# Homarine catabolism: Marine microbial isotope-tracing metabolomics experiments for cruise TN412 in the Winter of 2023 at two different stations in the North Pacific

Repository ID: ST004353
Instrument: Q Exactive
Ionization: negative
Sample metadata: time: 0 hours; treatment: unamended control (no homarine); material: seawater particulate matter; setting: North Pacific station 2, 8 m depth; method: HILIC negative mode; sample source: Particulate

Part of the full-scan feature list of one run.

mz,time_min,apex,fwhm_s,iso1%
85.040,13.65,4.2e4,21,-
151.039,13.65,4.1e4,36,-
129.091,13.67,7.7e4,93,-
84.008,13.67,7.4e4,45,-
167.057,13.67,5.6e4,6,-
116.927,13.68,1.4e5,17,-
256.890,13.68,4.3e4,14,-
246.930,13.70,1.9e5,126,-
300.894,13.70,5.5e4,42,-
133.984,13.71,4.4e4,42,-
89.023,13.73,1.0e5,15,-
297.886,13.73,4.5e4,42,-
171.138,13.73,4.4e4,33,-
154.995,13.74,5.9e4,7,-
288.887,13.74,4.9e4,11,-
346.877,13.81,7.0e4,53,-
244.904,13.81,4.3e4,5,-
167.057,13.81,4.0e4,6,-
119.035,13.82,4.5e4,52,-
61.001,13.84,2.7e5,7,-
175.024,13.84,2.3e5,8,-
140.965,13.84,2.2e5,212,-
160.051,13.84,1.6e5,45,-
312.902,13.84,9.9e4,118,-
216.089,13.84,9.5e4,7,-
61.036,13.84,7.3e4,48,-
203.057,13.84,5.3e4,6,-
272.924,13.84,4.6e4,9,-
61.017,13.85,4.2e5,7,-
183.067,13.85,9.6e4,7,-
188.094,13.85,5.8e4,44,-
230.105,13.85,5.6e4,31,-
180.077,13.85,5.2e4,67,-
283.637,13.85,4.6e4,217,-
211.912,13.85,4.5e4,12,-
292.905,13.85,4.4e4,11,-
262.908,13.87,8.0e4,48,-
206.937,13.90,4.5e4,33,-
286.922,13.90,4.3e4,19,-
115.003,13.95,8.1e4,16,-
244.904,13.95,4.6e4,9,-
121.029,13.96,2.6e5,12,-
103.003,13.96,1.7e5,12,-
179.056,13.96,1.6e5,11,-
141.001,13.96,9.7e4,60,-
226.054,13.96,9.5e4,109,-
210.059,13.96,8.8e4,21,-
68.024,13.96,5.0e4,15,-
80.964,13.98,4.6e5,201,-
112.998,13.98,5.2e4,49,-
256.891,13.98,4.8e4,12,-
88.003,13.98,4.2e4,17,-
247.912,13.99,9.3e4,20,-
108.039,13.99,8.8e4,12,-
101.035,13.99,5.1e4,14,-
155.035,13.99,4.6e4,8,-
164.065,13.99,4.3e4,12,-
339.871,13.99,4.2e4,23,-
229.084,13.99,4.1e4,21,-
98.024,14.01,1.9e5,177,-
147.056,14.01,6.0e4,19,-
352.895,14.01,5.0e4,51,-
226.888,14.01,4.3e4,19,-
338.896,14.02,4.2e4,8,-
119.035,14.02,4.1e4,35,-
334.897,14.04,5.0e4,16,-
84.044,14.05,5.5e4,43,-
181.014,14.05,4.8e4,9,-
125.071,14.05,4.4e4,21,-
222.915,14.07,1.4e5,129,-
113.035,14.07,1.1e5,19,-
150.030,14.07,9.1e4,57,-
123.019,14.07,8.6e4,12,-
280.898,14.07,5.0e4,41,-
239.923,14.07,5.0e4,35,-
93.020,14.07,5.0e4,7,-
199.073,14.07,4.7e4,39,-
342.879,14.07,4.4e4,13,-
241.084,14.07,4.2e4,10,-
115.014,14.07,4.2e4,14,-
212.132,14.09,4.7e4,130,-
242.105,14.09,4.1e4,19,-
96.959,14.10,5.0e4,15,-
212.018,14.10,4.7e4,90,-
92.049,14.12,1.3e5,36,-
61.017,14.13,4.0e5,7,-
61.017,14.13,2.5e5,12,-
73.016,14.13,7.3e4,35,-
211.912,14.13,5.7e4,6,-
212.235,14.13,4.3e4,5,-
253.903,14.13,4.1e4,12,-
71.013,14.15,6.4e4,42,-
292.906,14.15,5.0e4,9,-
214.933,14.16,6.9e4,44,-
203.928,14.16,4.2e4,22,-
236.915,14.16,4.1e4,9,-
339.871,14.18,4.8e4,6,-
319.874,14.18,4.3e4,7,-
328.879,14.19,7.1e4,21,-
144.975,14.19,4.9e4,38,-
148.112,14.21,4.0e4,39,-
61.027,14.23,7.5e4,61,-
280.906,14.24,1.1e5,61,-
182.955,14.24,4.6e4,91,-
167.057,14.26,4.7e4,44,-
145.013,14.27,4.1e4,12,-
133.051,14.29,3.5e5,23,-
121.040,14.29,2.1e5,108,-
61.017,14.29,1.9e5,7,-
96.056,14.29,1.5e5,58,-
198.078,14.29,1.5e5,25,-
117.045,14.29,6.6e4,29,-
158.035,14.29,5.6e4,35,-
200.057,14.29,5.4e4,26,-
61.004,14.29,4.9e4,16,-
76.987,14.30,2.1e5,5,-
213.074,14.30,1.7e5,15,-
93.045,14.30,5.1e4,35,-
132.019,14.30,5.1e4,61,-
248.922,14.30,4.9e4,6,-
147.056,14.30,4.3e4,25,-
241.084,14.30,4.2e4,17,-
241.012,14.32,5.1e4,9,-
309.894,14.33,4.7e4,8,-
289.897,14.35,7.1e4,51,-
215.009,14.35,5.8e4,153,-
141.965,14.35,4.0e4,20,-
61.001,14.37,2.6e5,18,-
286.889,14.37,5.5e4,9,-
132.983,14.38,1.4e5,51,-
114.019,14.38,1.1e5,8,-
134.981,14.38,4.9e4,111,-
100.003,14.38,4.5e4,37,-
394.851,14.38,4.2e4,53,-
134.071,14.40,1.4e5,38,-
227.916,14.40,5.0e4,48,-
173.046,14.41,1.3e5,25,-
230.105,14.41,6.4e4,21,-
143.035,14.41,6.4e4,26,-
176.082,14.41,6.2e4,18,-
155.035,14.41,5.4e4,30,-
135.019,14.41,4.1e4,37,-
342.879,14.43,5.8e4,21,-
123.067,14.43,4.1e4,21,-
137.046,14.44,8.2e4,11,-
191.057,14.44,6.9e4,19,-
188.094,14.44,5.5e4,25,-
71.013,14.44,4.2e4,33,-
133.051,14.46,4.4e5,15,-
95.024,14.46,3.6e5,105,-
175.062,14.46,3.0e5,32,-
189.078,14.46,2.1e5,33,-
161.046,14.46,1.3e5,76,-
174.067,14.46,1.1e5,15,-
140.046,14.46,1.0e5,20,-
98.035,14.46,9.2e4,32,-
151.062,14.46,7.7e4,24,-
107.037,14.46,7.5e4,21,-
94.040,14.46,6.7e4,18,-
180.077,14.46,5.0e4,30,-
237.089,14.46,4.9e4,18,-
119.043,14.46,4.8e4,8,-
149.054,14.46,4.5e4,36,-
116.034,14.46,4.3e4,20,-
297.886,14.49,5.4e4,34,-
190.062,14.49,4.0e4,7,-
146.035,14.51,1.3e5,33,-
228.089,14.51,7.8e4,15,-
122.071,14.51,6.7e4,17,-
205.073,14.51,6.3e4,12,-
239.105,14.51,5.1e4,41,-
219.088,14.51,5.0e4,10,-
164.065,14.51,4.8e4,17,-
182.955,14.51,4.5e4,31,-
115.014,14.51,4.4e4,24,-
236.915,14.51,4.3e4,13,-
176.046,14.52,4.8e4,52,-
211.073,14.52,4.3e4,38,-
84.019,14.54,1.3e5,26,-
76.003,14.54,7.3e4,122,-
84.027,14.54,5.9e4,28,-
116.927,14.55,1.6e5,67,-
249.921,14.55,4.7e4,6,-
256.911,14.57,9.1e4,36,-
198.956,14.57,5.8e4,32,-
248.922,14.57,4.7e4,13,-
181.958,14.57,4.6e4,21,-
412.849,14.58,6.5e4,53,-
339.871,14.58,5.2e4,20,-
227.916,14.58,5.0e4,16,-
206.952,14.58,4.0e4,37,-
81.045,14.60,4.7e5,47,-
127.050,14.60,7.7e4,34,-
100.039,14.60,7.7e4,70,-
110.024,14.60,5.6e4,26,-
87.019,14.60,4.2e4,35,-
99.019,14.61,1.5e5,125,-
93.028,14.61,4.6e4,14,-
149.054,14.61,4.4e4,9,-
212.131,14.61,4.1e4,8,-
244.903,14.63,6.6e4,13,-
256.891,14.65,4.9e4,43,-
370.893,14.65,4.5e4,21,-
148.961,14.66,1.4e5,112,-
169.098,14.66,5.1e4,105,-
286.889,14.66,4.9e4,23,-
172.976,14.68,9.5e4,114,-
309.893,14.68,5.2e4,9,-
112.998,14.69,5.6e4,16,-
203.929,14.69,4.3e4,25,-
76.990,14.71,1.5e5,94,-
112.984,14.74,4.4e4,21,-
156.942,14.75,2.2e5,132,-
75.993,14.75,1.3e5,216,-
142.962,14.75,4.1e4,27,-
115.075,14.77,2.2e5,81,-
238.949,14.77,1.2e5,93,-
117.091,14.77,7.7e4,72,-
236.915,14.77,5.2e4,11,-
298.896,14.77,4.5e4,16,-
351.879,14.77,4.2e4,8,-
154.061,14.80,4.1e4,8,-
91.021,14.82,2.3e5,173,-
265.911,14.83,5.0e4,14,-
211.912,14.85,5.9e4,21,-
122.967,14.88,2.9e5,6,-
166.957,14.88,9.5e4,9,-
144.975,14.88,5.3e4,15,-
146.024,14.89,4.3e4,13,-
158.934,14.91,1.4e5,5,-
176.932,14.91,1.4e5,4,-
103.998,14.92,2.0e5,21,-
200.986,14.92,9.3e4,4,-
87.044,14.94,2.9e5,158,-
215.074,14.94,2.6e5,8,-
66.009,14.96,4.0e5,6,-
107.024,14.96,3.3e5,6,-
125.035,14.96,1.7e5,4,-
86.024,14.97,2.5e5,8,-
150.066,14.99,4.2e5,7,-
93.033,15.02,4.5e5,27,-
158.007,15.02,2.7e5,13,-
81.952,15.03,3.5e5,14,-
232.874,15.09,4.6e5,24,-
315.865,15.11,4.5e5,17,-
123.055,15.11,4.5e5,5,-
163.062,15.11,4.3e5,6,-
122.035,15.12,3.9e5,4,-
73.028,15.14,2.7e5,34,-
87.044,15.18,2.8e5,84,-
215.074,15.20,3.2e5,8,-
434.814,15.21,2.0e5,18,-
61.115,15.23,2.5e5,24,-
98.966,15.27,2.0e5,8,-
91.021,15.29,2.7e5,35,-
96.888,15.29,1.3e5,8,-
255.233,15.34,1.5e5,40,-
157.123,15.35,1.6e5,25,-
236.884,15.35,1.2e5,8,-
202.073,15.35,1.1e5,16,-
108.019,15.38,2.6e5,7,-
119.024,15.38,1.2e5,10,-
213.074,15.42,1.7e5,7,-
214.080,15.42,1.5e5,100,-
138.066,15.43,2.3e5,19,-
61.018,15.43,2.3e5,8,-
74.024,15.43,2.1e5,20,-
69.008,15.43,1.7e5,15,-
76.987,15.43,1.1e5,11,-
84.019,15.43,1.0e5,15,-
249.970,15.43,8.8e4,10,-
185.083,15.43,8.2e4,17,-
123.019,15.43,7.0e4,9,-
151.062,15.43,6.1e4,10,-
65.997,15.45,3.5e5,8,-
107.024,15.45,2.8e5,19,-
67.029,15.45,1.8e5,10,-
125.035,15.45,1.7e5,8,-
117.020,15.45,9.5e4,7,-
98.035,15.45,9.0e4,6,-
66.009,15.46,4.5e5,13,-
133.051,15.46,3.6e5,11,-
94.004,15.46,1.1e5,5,-
161.083,15.46,9.1e4,6,-
94.029,15.46,9.1e4,16,-
336.859,15.48,1.7e5,21,-
456.809,15.48,7.6e4,10,-
224.906,15.49,1.7e5,4,-
238.891,15.49,1.7e5,5,-
260.873,15.49,1.5e5,4,-
120.937,15.49,1.4e5,3,-
228.932,15.49,7.9e4,4,-
117.091,15.49,6.7e4,72,-
358.841,15.49,5.9e4,8,-
215.010,15.49,5.3e4,22,-
278.871,15.49,4.7e4,20,-
100.985,15.51,3.7e5,6,-
122.967,15.51,2.6e5,4,-
188.939,15.51,1.3e5,4,-
166.957,15.51,9.4e4,4,-
336.847,15.51,6.8e4,11,-
225.089,15.51,5.5e4,11,-
112.985,15.51,4.4e4,31,-
80.011,15.53,1.3e5,8,-
154.965,15.53,9.1e4,10,-
238.879,15.56,8.7e4,26,-
133.040,15.57,1.2e5,8,-
117.045,15.57,6.5e4,8,-
154.061,15.57,5.0e4,9,-
243.100,15.57,4.4e4,8,-
191.019,15.59,7.1e4,11,-
226.886,15.59,4.9e4,6,-
158.934,15.62,3.6e5,5,-
122.967,15.62,2.8e5,4,-
96.969,15.62,1.9e5,71,-
80.011,15.62,1.3e5,5,-
78.918,15.62,6.7e4,5,-
151.051,15.62,4.2e4,11,-
162.959,15.64,2.8e5,3,-
224.906,15.64,1.9e5,4,-
80.916,15.64,8.0e4,15,-
143.035,15.65,5.0e4,13,-
61.036,15.67,6.0e4,34,-
128.967,15.68,8.0e4,14,-
239.105,15.73,4.0e4,32,-
61.017,15.75,3.7e5,11,-
228.089,15.75,6.7e4,5,-
211.912,15.75,4.7e4,14,-
76.969,15.76,1.3e5,144,-
204.089,15.76,4.5e4,22,-
234.923,15.76,4.3e4,43,-
176.932,15.80,1.4e5,43,-
122.967,15.84,1.5e5,6,-
141.001,15.84,8.5e4,22,-
166.957,15.84,5.5e4,16,-
176.057,15.86,4.2e4,45,-
213.074,15.88,1.5e5,9,-
192.910,15.88,7.2e4,57,-
117.018,15.91,6.4e4,14,-
61.004,15.91,5.0e4,18,-
175.024,15.92,2.0e5,12,-
176.082,15.92,6.2e4,46,-
155.036,15.92,4.3e4,22,-
121.059,15.92,4.3e4,52,-
256.890,15.92,4.2e4,16,-
172.051,15.92,4.1e4,11,-
210.908,15.94,4.2e4,40,-
107.024,15.97,2.8e5,29,-
84.044,16.04,4.7e4,34,-
90.009,16.05,2.8e5,36,-
198.078,16.05,1.1e5,28,-
135.055,16.05,1.1e5,15,-
110.043,16.05,7.8e4,33,-
117.020,16.05,5.5e4,15,-
147.056,16.05,4.8e4,48,-
107.037,16.07,6.2e4,13,-
211.912,16.08,4.2e4,13,-
61.027,16.13,7.3e4,60,-
101.035,16.13,4.1e4,25,-
61.017,16.15,2.4e5,8,-
98.966,16.15,5.4e4,11,-
282.897,16.15,4.7e4,34,-
122.035,16.17,4.6e5,44,-
82.040,16.17,4.2e5,34,-
76.987,16.17,3.6e5,5,-
65.997,16.17,2.7e5,6,-
69.008,16.17,1.5e5,12,-
111.019,16.17,1.5e5,11,-
104.024,16.17,8.5e4,4,-
79.029,16.17,8.3e4,5,-
76.003,16.17,6.6e4,27,-
119.035,16.17,5.8e4,7,-
117.020,16.17,5.3e4,4,-
146.054,16.17,4.9e4,33,-
166.054,16.18,1.7e5,235,-
200.057,16.18,4.9e4,15,-
169.051,16.18,4.8e4,11,-
256.911,16.21,5.5e4,4,-
386.034,16.21,4.1e4,6,-
230.105,16.23,4.1e4,30,-
159.030,16.25,6.2e4,8,-
234.872,16.25,5.3e4,12,-
116.034,16.25,4.1e4,6,-
138.019,16.28,6.0e4,14,-
238.870,16.29,6.7e4,10,-
239.871,16.29,5.0e4,7,-
240.871,16.31,6.7e4,16,-
237.871,16.31,5.9e4,11,-
61.002,16.34,7.9e4,6,-
71.013,16.34,4.2e4,18,-
155.036,16.39,4.5e4,18,-
212.017,16.39,4.0e4,17,-
117.019,16.42,7.9e4,17,-
200.057,16.43,6.7e4,7,-
154.061,16.43,4.5e4,15,-
148.062,16.43,4.1e4,7,-
61.027,16.47,7.2e4,27,-
98.966,16.47,5.4e4,28,-
149.035,16.50,4.7e4,20,-
244.903,16.51,4.9e4,24,-
